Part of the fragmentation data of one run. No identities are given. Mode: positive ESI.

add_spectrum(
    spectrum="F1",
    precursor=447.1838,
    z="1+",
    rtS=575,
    peaks=[(131.055, 28), (134.074, 10), (214.110, 16), (216.023, 8), (237.135, 8), (240.063, 14), (241.957, 14), (269.102, 100), (270.105, 31), (271.123, 9), (271.805, 11), (279.906, 6), (284.083, 14), (286.794, 13), (287.998, 11), (298.145, 9), (313.128, 13), (322.952, 44)]
)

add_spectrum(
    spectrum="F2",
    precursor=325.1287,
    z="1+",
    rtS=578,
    peaks=[(143.993, 7), (146.109, 5), (165.170, 14), (172.931, 5), (190.918, 8), (202.908, 100), (203.222, 8), (207.867, 8), (207.935, 5), (220.906, 24), (220.952, 10), (227.849, 5), (238.904, 33), (245.118, 21), (253.944, 5), (263.148, 9), (280.292, 5), (301.672, 5)]
)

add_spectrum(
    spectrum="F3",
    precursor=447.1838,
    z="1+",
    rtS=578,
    peaks=[(173.091, 32), (173.879, 12), (173.910, 11), (206.826, 33), (240.851, 29), (241.100, 14), (242.086, 10), (253.070, 55), (264.915, 30), (269.099, 100), (269.768, 61), (270.097, 19), (282.103, 17), (285.089, 10), (297.132, 34), (301.791, 19), (312.857, 49), (370.859, 34)]
)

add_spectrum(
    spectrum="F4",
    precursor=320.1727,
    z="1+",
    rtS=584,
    peaks=[(100.048, 67), (108.011, 5), (110.071, 12), (113.110, 13), (115.049, 36), (121.092, 5), (122.943, 37), (125.053, 23), (129.050, 19), (159.901, 13), (164.001, 12), (182.917, 5), (184.902, 7), (196.823, 8), (198.889, 34), (202.909, 100), (221.087, 33), (280.312, 5)]
)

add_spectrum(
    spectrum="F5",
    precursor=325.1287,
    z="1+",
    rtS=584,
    peaks=[(121.958, 15), (138.968, 14), (178.914, 5), (193.145, 4), (202.902, 100), (203.071, 4), (220.912, 38), (227.944, 5), (228.091, 3), (231.807, 3), (244.863, 20), (244.904, 6), (251.042, 3)]
)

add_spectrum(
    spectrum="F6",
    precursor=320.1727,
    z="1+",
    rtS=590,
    peaks=[(100.047, 100), (100.124, 5), (101.057, 40), (101.093, 5), (102.851, 5), (110.109, 7), (132.960, 24), (134.909, 13), (136.910, 7), (176.883, 5), (176.932, 22), (184.897, 9), (202.909, 36), (209.879, 11), (212.866, 22), (215.867, 30), (220.925, 16), (275.871, 7)]
)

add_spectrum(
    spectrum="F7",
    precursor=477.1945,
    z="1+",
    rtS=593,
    peaks=[(100.089, 46), (130.040, 49), (225.057, 36), (242.082, 34), (269.116, 100), (270.108, 75), (284.103, 40), (296.811, 38), (297.119, 39), (298.147, 88), (299.149, 54), (312.846, 36), (323.006, 31), (351.081, 27), (363.105, 55), (390.138, 36), (392.141, 30), (394.128, 43)]
)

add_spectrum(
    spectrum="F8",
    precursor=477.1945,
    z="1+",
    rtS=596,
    peaks=[(121.081, 34), (133.039, 25), (137.056, 36), (175.123, 13), (240.058, 51), (256.094, 16), (269.109, 45), (270.108, 18), (283.114, 16), (297.137, 100), (298.148, 75), (303.790, 23), (308.863, 13), (311.153, 29), (317.069, 15), (363.106, 25), (364.133, 16), (390.138, 44)]
)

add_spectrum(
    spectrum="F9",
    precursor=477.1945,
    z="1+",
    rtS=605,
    peaks=[(100.091, 38), (241.105, 7), (254.113, 8), (267.082, 16), (269.111, 57), (270.109, 21), (271.127, 9), (283.115, 7), (284.125, 11), (297.137, 48), (298.146, 100), (299.143, 7), (312.148, 11), (329.181, 8), (337.082, 6), (353.074, 7), (363.106, 18), (390.124, 27)]
)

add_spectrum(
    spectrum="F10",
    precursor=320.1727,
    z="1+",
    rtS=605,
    peaks=[(100.049, 58), (100.090, 7), (118.916, 8), (118.970, 12), (119.004, 5), (120.962, 17), (150.086, 5), (202.915, 100), (228.031, 4), (229.930, 6), (258.848, 4), (263.139, 4), (277.930, 4), (292.124, 5), (309.882, 4), (311.973, 4), (316.772, 4)]
)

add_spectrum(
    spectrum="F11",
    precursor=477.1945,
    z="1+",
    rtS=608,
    peaks=[(100.095, 20), (115.091, 8), (240.061, 14), (243.046, 9), (269.105, 72), (270.109, 22), (282.114, 8), (283.121, 29), (296.119, 17), (297.137, 20), (298.143, 100), (299.143, 27), (317.076, 10), (363.112, 17), (365.092, 9), (367.182, 11), (390.124, 79), (391.129, 9)]
)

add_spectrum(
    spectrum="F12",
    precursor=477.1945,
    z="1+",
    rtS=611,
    peaks=[(100.097, 35), (118.094, 22), (129.099, 14), (171.070, 12), (236.050, 14), (240.058, 38), (268.956, 12), (269.112, 100), (270.117, 40), (271.121, 20), (280.107, 15), (283.121, 16), (297.134, 55), (298.146, 91), (363.116, 60), (364.119, 13), (390.124, 66), (391.134, 16)]
)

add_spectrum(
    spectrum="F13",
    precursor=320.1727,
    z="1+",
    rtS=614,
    peaks=[(100.047, 100), (112.909, 3), (154.893, 16), (171.129, 3), (201.920, 12), (202.912, 54), (203.079, 3), (220.920, 9), (228.964, 3), (272.877, 20), (308.895, 3), (315.347, 4)]
)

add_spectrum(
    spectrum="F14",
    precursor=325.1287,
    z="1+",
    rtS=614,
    peaks=[(100.076, 25), (119.875, 21), (128.964, 6), (140.061, 24), (141.047, 5), (144.919, 74), (145.059, 5), (149.900, 10), (164.875, 6), (164.904, 5), (179.078, 32), (184.898, 40), (202.917, 100), (205.891, 13), (214.870, 43), (286.827, 6)]
)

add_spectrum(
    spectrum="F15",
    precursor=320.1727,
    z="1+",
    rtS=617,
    peaks=[(100.048, 75), (105.065, 17), (110.848, 5), (120.960, 5), (122.955, 21), (125.065, 25), (150.082, 29), (172.920, 12), (183.903, 5), (188.109, 7), (198.930, 16), (201.094, 8), (202.915, 100), (244.877, 38), (260.222, 6), (262.888, 12), (284.061, 5), (298.194, 5)]
)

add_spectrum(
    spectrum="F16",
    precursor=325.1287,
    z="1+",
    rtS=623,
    peaks=[(137.051, 6), (137.111, 34), (138.961, 47), (139.099, 6), (158.968, 31), (159.033, 5), (164.877, 11), (164.897, 10), (166.125, 5), (201.028, 5), (202.916, 25), (203.993, 11), (204.076, 7), (220.917, 100), (222.925, 13), (228.858, 15), (305.284, 5)]
)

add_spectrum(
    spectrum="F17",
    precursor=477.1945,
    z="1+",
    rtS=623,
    peaks=[(127.048, 35), (185.086, 21), (191.095, 42), (191.134, 13), (195.061, 29), (220.055, 13), (223.055, 40), (240.016, 16), (269.106, 91), (270.110, 40), (270.169, 13), (285.804, 10), (297.134, 58), (298.121, 52), (299.140, 16), (300.279, 30), (390.143, 100), (471.257, 16)]
)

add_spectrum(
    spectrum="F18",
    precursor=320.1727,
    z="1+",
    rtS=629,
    peaks=[(100.048, 100), (100.123, 3), (100.903, 3), (101.053, 3), (105.850, 3), (136.153, 5), (142.951, 25), (144.926, 11), (152.949, 3), (153.075, 3), (161.085, 8), (168.895, 10), (184.897, 15), (188.923, 29), (202.910, 14), (205.083, 3), (214.862, 10), (257.866, 5)]
)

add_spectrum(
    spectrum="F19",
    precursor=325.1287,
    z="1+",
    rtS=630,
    peaks=[(101.949, 71), (102.023, 12), (116.970, 23), (116.990, 12), (120.055, 59), (133.036, 57), (135.087, 20), (156.864, 36), (158.007, 15), (165.912, 14), (171.156, 13), (176.885, 34), (192.883, 48), (194.883, 19), (202.910, 64), (215.822, 28), (220.917, 100), (232.862, 15)]
)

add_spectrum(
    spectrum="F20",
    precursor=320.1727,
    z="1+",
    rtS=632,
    peaks=[(100.049, 52), (100.100, 8), (100.983, 11), (114.931, 5), (121.075, 25), (141.906, 7), (146.990, 14), (166.095, 6), (185.038, 11), (190.847, 21), (198.920, 12), (200.869, 34), (202.915, 100), (214.868, 6), (218.883, 15), (220.912, 11), (223.926, 7), (267.974, 8)]
)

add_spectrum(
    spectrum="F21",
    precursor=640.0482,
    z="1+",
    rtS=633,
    peaks=[(119.034, 5), (136.062, 100), (136.122, 2), (137.064, 10), (185.134, 3), (201.097, 7), (206.020, 4), (213.969, 33), (214.141, 3), (216.068, 6), (303.116, 6), (312.044, 10), (411.036, 7), (411.078, 4), (431.044, 3), (432.870, 2), (466.370, 3), (601.171, 7)]
)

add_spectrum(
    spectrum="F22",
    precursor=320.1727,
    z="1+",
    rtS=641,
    peaks=[(100.050, 100), (105.085, 7), (125.055, 8), (137.094, 17), (140.962, 10), (157.067, 9), (157.094, 4), (168.910, 7), (177.166, 7), (184.893, 16), (194.968, 15), (202.907, 47), (220.936, 7), (233.049, 5), (254.026, 5), (262.882, 8), (274.833, 26), (283.040, 4)]
)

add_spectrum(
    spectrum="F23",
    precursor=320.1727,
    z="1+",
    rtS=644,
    peaks=[(100.048, 62), (102.940, 28), (107.964, 6), (124.941, 16), (140.950, 45), (148.960, 6), (156.966, 16), (157.885, 10), (164.881, 7), (175.129, 5), (202.906, 100), (217.021, 14), (224.063, 6), (246.246, 7), (249.295, 8), (257.849, 16), (285.778, 31), (313.201, 6)]
)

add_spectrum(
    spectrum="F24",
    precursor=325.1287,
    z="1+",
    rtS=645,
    peaks=[(135.081, 34), (137.095, 14), (140.966, 46), (141.041, 5), (152.908, 24), (172.869, 20), (197.898, 14), (202.910, 100), (218.748, 5), (219.986, 5), (220.925, 22), (226.871, 19), (232.758, 5), (232.868, 21), (240.036, 5), (248.231, 6), (283.011, 5), (320.358, 5)]
)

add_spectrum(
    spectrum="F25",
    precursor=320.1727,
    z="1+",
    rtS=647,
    peaks=[(100.048, 71), (101.048, 59), (136.940, 17), (140.939, 13), (154.873, 6), (158.939, 16), (167.068, 11), (167.101, 8), (172.878, 11), (172.937, 29), (184.894, 29), (185.155, 5), (202.014, 5), (202.900, 100), (203.067, 6), (237.844, 5), (273.800, 20), (282.879, 30)]
)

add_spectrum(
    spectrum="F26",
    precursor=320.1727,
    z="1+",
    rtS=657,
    peaks=[(100.048, 77), (100.133, 8), (107.083, 10), (114.949, 17), (127.932, 27), (133.078, 11), (147.053, 6), (148.909, 16), (156.894, 68), (181.870, 47), (181.991, 28), (182.912, 30), (184.909, 14), (198.935, 15), (202.911, 100), (250.027, 5), (262.795, 6), (304.107, 27)]
)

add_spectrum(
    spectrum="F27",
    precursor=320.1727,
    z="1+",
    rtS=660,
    peaks=[(100.049, 100), (100.089, 13), (110.967, 34), (125.064, 43), (134.889, 12), (140.078, 7), (144.905, 13), (145.020, 41), (146.865, 7), (149.835, 8), (179.819, 6), (180.896, 9), (184.899, 35), (202.909, 45), (228.882, 23), (239.954, 6), (256.839, 33), (282.864, 7)]
)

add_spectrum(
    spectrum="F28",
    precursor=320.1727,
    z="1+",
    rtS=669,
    peaks=[(100.049, 50), (107.082, 16), (123.117, 10), (125.054, 19), (131.003, 60), (131.079, 21), (136.935, 8), (140.953, 64), (153.884, 52), (158.928, 30), (171.074, 48), (172.963, 9), (182.919, 12), (186.869, 11), (199.929, 62), (202.914, 64), (204.838, 22), (220.918, 100)]
)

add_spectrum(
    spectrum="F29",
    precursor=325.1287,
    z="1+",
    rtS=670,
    peaks=[(108.959, 50), (119.049, 37), (138.966, 62), (144.878, 39), (150.905, 23), (151.986, 36), (163.012, 10), (163.905, 61), (194.876, 28), (195.065, 9), (202.907, 100), (202.990, 10), (206.919, 47), (214.867, 9), (227.860, 13), (310.133, 12), (310.225, 7), (322.750, 9)]
)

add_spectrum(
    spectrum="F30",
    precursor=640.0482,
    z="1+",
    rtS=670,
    peaks=[(136.062, 100), (136.123, 4), (137.064, 16), (176.999, 5), (312.053, 4), (340.177, 5), (394.845, 2), (428.049, 6), (453.290, 4), (495.746, 2)]
)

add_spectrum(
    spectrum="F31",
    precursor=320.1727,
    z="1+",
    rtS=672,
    peaks=[(100.049, 100), (104.049, 19), (111.043, 24), (126.106, 5), (126.941, 25), (158.895, 23), (164.887, 20), (164.968, 10), (186.901, 34), (191.102, 16), (192.862, 58), (198.935, 64), (201.997, 48), (202.906, 52), (220.921, 12), (223.880, 77), (223.931, 12), (224.115, 6)]
)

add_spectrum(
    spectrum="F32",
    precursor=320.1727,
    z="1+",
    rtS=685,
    peaks=[(100.049, 100), (101.045, 10), (103.025, 6), (112.978, 40), (121.113, 5), (125.059, 27), (128.939, 14), (128.960, 9), (137.952, 7), (156.888, 26), (185.203, 10), (195.035, 12), (198.871, 23), (202.905, 39), (208.114, 15), (276.947, 5), (294.010, 17), (294.147, 4)]
)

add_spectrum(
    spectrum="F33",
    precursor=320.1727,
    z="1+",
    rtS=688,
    peaks=[(100.046, 100), (100.095, 11), (110.037, 6), (122.115, 13), (140.919, 5), (172.101, 7), (184.907, 14), (187.992, 10), (198.010, 46), (202.914, 24), (213.841, 5), (220.927, 10), (228.892, 14), (232.878, 19), (284.700, 5), (300.948, 6), (311.959, 14), (312.163, 6)]
)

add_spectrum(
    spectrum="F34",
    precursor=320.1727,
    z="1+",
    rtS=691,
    peaks=[(100.045, 74), (100.072, 10), (103.016, 28), (103.050, 25), (112.874, 9), (125.975, 26), (128.947, 88), (134.016, 11), (140.957, 13), (143.033, 27), (145.974, 34), (168.901, 58), (184.901, 100), (196.962, 9), (201.917, 28), (201.961, 13), (202.903, 45), (220.924, 48)]
)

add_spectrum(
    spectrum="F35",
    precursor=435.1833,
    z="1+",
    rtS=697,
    peaks=[(114.033, 24), (186.065, 10), (220.921, 8), (232.878, 5), (239.080, 8), (255.118, 19), (267.083, 9), (282.114, 7), (283.120, 100), (284.118, 7), (285.118, 10), (296.126, 14), (297.130, 5), (299.112, 6), (303.798, 12), (312.157, 35), (320.057, 5), (359.162, 7)]
)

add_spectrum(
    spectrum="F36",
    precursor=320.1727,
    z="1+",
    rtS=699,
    peaks=[(100.048, 100), (114.988, 7), (123.086, 9), (123.131, 5), (125.063, 28), (136.975, 15), (137.002, 11), (140.906, 16), (141.888, 11), (142.956, 22), (147.020, 12), (151.892, 6), (154.915, 4), (167.076, 14), (182.925, 7), (186.935, 7), (203.229, 7), (215.878, 6)]
)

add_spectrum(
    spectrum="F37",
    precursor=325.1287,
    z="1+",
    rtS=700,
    peaks=[(114.969, 33), (132.052, 4), (136.936, 6), (138.076, 6), (141.831, 4), (184.886, 6), (185.139, 4), (186.922, 24), (188.999, 4), (195.899, 5), (202.907, 100), (204.902, 10), (220.921, 78), (242.917, 4)]
)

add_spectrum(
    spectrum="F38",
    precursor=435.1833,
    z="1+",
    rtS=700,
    peaks=[(133.034, 12), (240.062, 12), (240.098, 15), (254.085, 32), (255.083, 11), (255.123, 22), (256.090, 11), (278.129, 5), (282.110, 19), (283.122, 100), (284.125, 38), (285.162, 14), (287.077, 6), (295.144, 7), (299.116, 11), (331.085, 6), (332.093, 8), (340.225, 7)]
)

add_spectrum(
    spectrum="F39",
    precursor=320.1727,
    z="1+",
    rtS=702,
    peaks=[(100.048, 86), (101.059, 29), (113.072, 10), (125.057, 55), (144.920, 15), (152.897, 20), (153.901, 16), (159.888, 24), (172.936, 29), (184.908, 25), (186.913, 27), (202.916, 39), (203.909, 14), (215.863, 25), (220.924, 100), (242.886, 29), (244.848, 22), (274.843, 9)]
)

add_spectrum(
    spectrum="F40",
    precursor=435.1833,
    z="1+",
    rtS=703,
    peaks=[(127.045, 8), (134.074, 6), (157.069, 6), (225.072, 6), (240.090, 11), (241.069, 8), (253.077, 7), (254.081, 13), (255.103, 12), (256.137, 11), (278.119, 10), (283.121, 100), (284.121, 35), (285.133, 16), (311.155, 12), (312.159, 9), (324.854, 7), (332.090, 7)]
)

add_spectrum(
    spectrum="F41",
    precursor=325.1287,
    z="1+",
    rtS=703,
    peaks=[(100.963, 30), (110.972, 100), (128.881, 29), (134.955, 13), (134.992, 62), (152.911, 86), (164.866, 69), (165.906, 32), (172.046, 18), (174.174, 15), (175.127, 59), (178.049, 92), (178.944, 15), (182.914, 99), (202.910, 70), (204.902, 21), (220.918, 82), (243.821, 13)]
)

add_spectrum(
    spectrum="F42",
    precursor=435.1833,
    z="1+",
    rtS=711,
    peaks=[(166.094, 3), (226.077, 5), (239.095, 4), (253.076, 5), (254.082, 14), (255.118, 17), (256.117, 5), (267.093, 5), (269.124, 3), (282.110, 10), (283.121, 100), (284.123, 29), (285.132, 5), (299.115, 15), (311.151, 9), (312.161, 10), (331.089, 5), (364.104, 3)]
)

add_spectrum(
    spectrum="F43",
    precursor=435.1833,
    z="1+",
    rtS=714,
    peaks=[(166.100, 5), (213.082, 3), (254.083, 16), (255.119, 10), (256.118, 10), (257.081, 3), (267.117, 4), (269.140, 5), (278.117, 3), (282.116, 4), (283.121, 100), (284.125, 24), (285.130, 8), (299.117, 6), (300.123, 3), (311.149, 7), (312.159, 7), (331.083, 3)]
)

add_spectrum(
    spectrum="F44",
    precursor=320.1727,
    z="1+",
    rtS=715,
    peaks=[(100.046, 23), (100.080, 9), (101.050, 100), (111.965, 22), (121.001, 7), (132.920, 14), (137.062, 10), (155.065, 11), (160.117, 6), (160.197, 4), (160.921, 25), (175.032, 30), (180.102, 5), (198.944, 5), (202.906, 49), (203.143, 16), (234.189, 8), (274.164, 53)]
)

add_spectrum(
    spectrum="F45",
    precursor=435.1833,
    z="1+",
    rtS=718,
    peaks=[(166.101, 6), (213.077, 5), (225.077, 5), (253.078, 5), (254.077, 22), (255.125, 16), (256.103, 5), (267.102, 4), (269.135, 5), (282.112, 7), (283.121, 100), (284.127, 21), (285.134, 6), (299.118, 14), (300.113, 5), (311.149, 8), (312.156, 5), (331.091, 5)]
)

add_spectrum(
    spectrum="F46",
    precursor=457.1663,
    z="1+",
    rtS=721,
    peaks=[(100.020, 14), (124.051, 67), (129.101, 69), (140.850, 26), (162.982, 72), (163.011, 36), (169.152, 12), (174.183, 14), (218.081, 45), (258.929, 98), (275.835, 24), (282.850, 23), (320.869, 100), (354.852, 33), (365.874, 93), (366.030, 27), (443.484, 28), (452.133, 15)]
)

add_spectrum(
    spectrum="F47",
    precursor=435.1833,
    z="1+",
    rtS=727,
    peaks=[(133.061, 7), (155.054, 7), (157.076, 7), (185.088, 6), (199.069, 7), (225.077, 9), (227.094, 15), (254.092, 14), (255.114, 13), (256.099, 6), (281.135, 7), (282.107, 11), (283.121, 100), (284.121, 22), (299.116, 10), (300.126, 7), (312.153, 15), (364.082, 6)]
)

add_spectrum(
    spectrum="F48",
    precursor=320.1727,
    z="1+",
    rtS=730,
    peaks=[(100.049, 100), (101.061, 49), (104.992, 19), (105.063, 21), (116.969, 24), (119.091, 24), (129.140, 25), (136.925, 52), (146.958, 42), (147.114, 35), (155.875, 22), (159.893, 19), (171.054, 25), (175.146, 34), (202.901, 45), (204.938, 19), (219.175, 20), (254.868, 16)]
)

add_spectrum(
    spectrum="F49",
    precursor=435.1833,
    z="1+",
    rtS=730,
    peaks=[(105.973, 9), (166.101, 32), (220.126, 9), (228.071, 10), (240.163, 13), (254.079, 12), (255.120, 12), (256.078, 19), (256.118, 13), (283.120, 100), (284.122, 21), (299.112, 33), (302.059, 9), (311.147, 32), (312.149, 11), (331.082, 13), (332.085, 13), (420.240, 9)]
)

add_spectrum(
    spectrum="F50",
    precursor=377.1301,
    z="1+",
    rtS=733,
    peaks=[(136.056, 100), (226.088, 23), (227.093, 29), (229.101, 25), (241.104, 23), (243.124, 23), (254.076, 21), (255.124, 33), (256.097, 51), (267.074, 24), (283.124, 43), (284.129, 90), (285.133, 41), (285.688, 16), (312.163, 23), (326.079, 17), (330.067, 24), (331.088, 16)]
)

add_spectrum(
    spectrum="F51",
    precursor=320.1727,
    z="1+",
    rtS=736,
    peaks=[(100.049, 62), (115.076, 17), (124.917, 10), (125.061, 22), (126.061, 21), (135.148, 7), (140.956, 21), (141.064, 6), (147.039, 7), (197.940, 9), (202.906, 100), (203.137, 14), (219.800, 11), (220.177, 8), (256.285, 6), (256.826, 11), (292.116, 7), (309.841, 7)]
)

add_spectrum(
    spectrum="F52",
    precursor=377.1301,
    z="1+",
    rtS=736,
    peaks=[(136.051, 23), (166.096, 9), (186.064, 13), (190.863, 8), (201.093, 9), (214.087, 18), (226.089, 11), (252.080, 10), (255.107, 23), (256.091, 15), (257.095, 10), (269.112, 7), (283.117, 25), (284.128, 100), (285.136, 11), (303.053, 16), (312.155, 20), (331.085, 8)]
)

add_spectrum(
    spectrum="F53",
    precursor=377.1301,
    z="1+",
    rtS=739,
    peaks=[(136.051, 37), (166.099, 15), (166.978, 12), (226.093, 15), (227.096, 20), (228.103, 32), (240.099, 14), (241.069, 13), (242.110, 12), (255.087, 39), (255.125, 40), (256.107, 35), (269.100, 30), (283.122, 37), (284.129, 100), (285.127, 27), (312.159, 39), (331.094, 15)]
)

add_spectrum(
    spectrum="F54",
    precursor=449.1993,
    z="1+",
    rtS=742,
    peaks=[(166.098, 13), (254.079, 18), (255.112, 9), (256.100, 7), (269.137, 6), (282.119, 12), (283.119, 100), (284.125, 43), (285.129, 8), (299.120, 7), (300.118, 5), (311.149, 13), (312.157, 24), (313.163, 9), (331.087, 16), (332.096, 5), (361.133, 5), (377.134, 5)]
)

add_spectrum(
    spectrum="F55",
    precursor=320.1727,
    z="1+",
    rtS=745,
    peaks=[(100.047, 100), (100.987, 51), (116.959, 24), (127.869, 45), (144.978, 40), (145.017, 10), (145.078, 39), (164.957, 6), (171.856, 9), (184.057, 27), (184.091, 6), (184.918, 30), (202.897, 46), (237.887, 12), (240.249, 5), (249.982, 8), (267.887, 9), (273.218, 5)]
)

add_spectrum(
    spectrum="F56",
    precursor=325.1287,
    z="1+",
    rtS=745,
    peaks=[(126.951, 24), (145.105, 39), (150.915, 100), (150.967, 10), (151.064, 6), (154.895, 60), (157.860, 13), (161.053, 6), (198.134, 16), (198.194, 6), (202.909, 98), (213.870, 35), (214.848, 49), (218.240, 6), (219.002, 9), (220.930, 28), (222.106, 10), (253.876, 36)]
)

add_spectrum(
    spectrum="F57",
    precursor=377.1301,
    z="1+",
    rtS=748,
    peaks=[(136.051, 36), (137.056, 7), (166.097, 18), (214.080, 6), (227.094, 13), (228.103, 9), (241.070, 9), (241.107, 11), (255.117, 51), (256.096, 38), (269.107, 16), (270.110, 10), (283.121, 35), (284.128, 100), (285.131, 20), (312.161, 30), (313.161, 11), (331.083, 10)]
)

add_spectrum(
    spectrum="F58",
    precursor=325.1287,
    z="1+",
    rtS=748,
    peaks=[(110.076, 15), (113.073, 8), (121.100, 18), (130.873, 10), (134.891, 16), (135.974, 26), (136.010, 6), (160.897, 19), (160.935, 10), (162.961, 20), (181.013, 7), (202.910, 100), (204.099, 7), (212.870, 18), (214.869, 27), (215.865, 31), (220.875, 11), (301.137, 14)]
)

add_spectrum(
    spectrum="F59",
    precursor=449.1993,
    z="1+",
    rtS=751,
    peaks=[(166.099, 3), (212.068, 3), (253.071, 3), (254.082, 9), (255.112, 9), (256.120, 4), (278.119, 3), (282.111, 4), (283.120, 100), (284.125, 24), (285.132, 6), (297.138, 3), (299.117, 11), (311.149, 15), (312.155, 17), (313.163, 6), (331.087, 7), (377.133, 3)]
)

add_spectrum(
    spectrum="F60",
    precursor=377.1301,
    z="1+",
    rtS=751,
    peaks=[(136.050, 33), (137.059, 9), (166.100, 18), (213.078, 7), (226.089, 10), (227.095, 17), (228.098, 20), (241.098, 13), (255.118, 59), (256.100, 24), (269.108, 11), (283.121, 32), (284.128, 100), (285.130, 23), (312.161, 27), (313.164, 9), (327.292, 6), (331.086, 18)]
)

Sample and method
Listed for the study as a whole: mouse, rat, dog, Homo sapiens
Mass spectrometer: 6530 QTOF
Time: 4 hours
Material: liver microsomes
Project: sildenafil 5 species in vitro 4 hours data.
Keywords: sildeanfil, meatoblism, 5 speicis
